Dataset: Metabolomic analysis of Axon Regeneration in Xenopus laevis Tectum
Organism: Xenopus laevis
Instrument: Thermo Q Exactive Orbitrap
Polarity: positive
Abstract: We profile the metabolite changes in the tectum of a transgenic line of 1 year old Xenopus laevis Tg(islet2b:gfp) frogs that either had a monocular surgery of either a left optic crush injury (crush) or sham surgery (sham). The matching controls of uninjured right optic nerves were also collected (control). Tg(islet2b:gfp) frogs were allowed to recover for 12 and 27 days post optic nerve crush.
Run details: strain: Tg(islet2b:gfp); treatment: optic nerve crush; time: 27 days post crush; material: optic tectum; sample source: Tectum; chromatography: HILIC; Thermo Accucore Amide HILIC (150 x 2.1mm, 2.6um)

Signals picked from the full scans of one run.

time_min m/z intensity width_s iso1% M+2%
2.86 774.5403 6.6e4 4 - -
2.86 296.2424 6.5e4 8 - -
2.86 119.0854 6.5e4 4 - -
2.86 713.3334 6.5e4 8 - -
2.86 808.0173 6.3e4 6 - -
2.86 158.1535 6.2e4 4 - -
2.86 222.1694 6.2e4 4 - -
2.86 460.3099 6.2e4 5 - -
2.86 106.0652 6.0e4 9 - -
2.86 230.2473 6.0e4 4 - -
2.86 138.0425 5.9e4 7 - -
2.86 750.5415 5.9e4 6 - -
2.86 786.4739 5.8e4 4 - -
2.86 400.3046 5.8e4 5 - -
2.86 836.5193 5.8e4 10 - -
2.86 799.5189 5.7e4 6 85 -
2.86 148.0964 5.7e4 5 - -
2.86 434.2655 5.6e4 6 - -
2.86 746.5232 5.6e4 4 - -
2.86 90.9769 5.5e4 5 - -
2.94 277.1041 6.4e5 4 - -
2.94 270.2784 6.4e5 4 - -
2.94 597.3383 6.3e5 4 43 -
2.94 641.3645 6.2e5 4 36 -
2.94 368.3512 6.1e5 4 - -
2.94 116.1070 6.1e5 4 - -
2.94 437.2345 6.1e5 4 - -
2.94 610.3701 6.1e5 4 41 23
2.94 344.2111 6.0e5 4 27 -
2.94 121.0162 5.9e5 4 - -
2.94 828.5141 5.6e5 4 45 -
2.94 566.3440 5.6e5 4 37 34
2.94 155.1441 5.5e5 4 - -
2.94 69.0453 5.5e5 4 - -
2.94 285.3272 5.5e5 4 - -
2.94 717.3651 5.5e5 4 37 -
2.94 270.3147 5.4e5 4 - -
2.94 587.2732 5.2e5 4 - -
2.94 286.3096 5.2e5 4 - -
2.94 338.2598 5.2e5 4 - -
2.94 285.2894 5.2e5 4 - -
2.94 340.3928 5.1e5 4 - -
2.94 692.4045 5.1e5 4 30 -
2.94 91.0545 4.9e5 4 - -
2.94 654.3960 4.9e5 4 34 37
2.94 388.3925 4.9e5 4 24 -
2.94 522.3181 4.9e5 4 26 -
2.94 313.1976 4.8e5 4 - -
2.94 525.2866 4.8e5 4 8 -
2.94 675.3253 4.8e5 4 - -
2.94 698.4218 4.7e5 4 41 -
2.94 195.1488 4.7e5 4 - -
2.94 258.2784 4.6e5 4 - -
2.94 81.9883 4.6e5 5 - -
2.94 780.4568 4.6e5 4 35 -
2.94 685.3906 4.5e5 4 24 -
2.94 631.2994 4.5e5 4 32 28
2.94 144.9818 4.4e5 4 - -
2.94 708.4873 4.4e5 4 55 -
2.94 736.4306 4.3e5 4 35 -
2.94 212.1487 4.3e5 4 - -
2.94 119.1179 4.3e5 4 - -
2.94 481.2605 4.3e5 4 27 -
2.94 288.2888 4.2e5 4 - -
2.94 352.1813 4.1e5 4 - -
2.94 331.2080 4.1e5 4 - -
2.94 208.1175 4.1e5 4 - -
2.94 124.0869 4.1e5 4 - -
2.94 569.3128 4.1e5 4 45 -
2.94 348.2093 4.0e5 4 26 -
2.94 127.1228 4.0e5 4 - -
2.94 493.3122 4.0e5 4 - -
2.94 175.0013 3.9e5 4 - -
2.94 509.2862 3.9e5 4 - -
2.94 824.4827 3.9e5 4 34 -
2.94 414.3354 3.8e5 5 - -
2.94 452.2662 3.7e5 4 - -
2.94 153.1383 3.7e5 4 - -
2.94 330.3146 3.7e5 4 - -
2.94 132.0030 3.7e5 4 - -
2.94 872.5397 3.6e5 4 53 -
2.94 272.2940 3.6e5 4 - -
2.94 196.2055 3.5e5 4 - -
2.94 613.3389 3.5e5 4 35 -
2.94 648.3781 3.5e5 4 31 -
2.94 761.3912 3.5e5 5 52 -
2.94 106.0653 3.5e5 4 - -
2.94 159.0274 3.5e5 4 - -
2.94 316.3202 3.4e5 4 - -
2.94 371.0913 3.4e5 4 - -
2.94 114.0662 3.4e5 4 - -
2.94 444.3307 3.3e5 4 - -
2.94 111.0918 3.3e5 4 - -
2.94 180.0585 3.3e5 4 - -
2.94 742.4481 3.3e5 4 - -
2.94 537.3382 3.2e5 4 - -
2.94 198.0973 3.2e5 4 - -
2.94 121.9744 3.2e5 4 - -
2.94 195.1223 3.1e5 4 - -
2.94 71.0820 3.1e5 4 - -
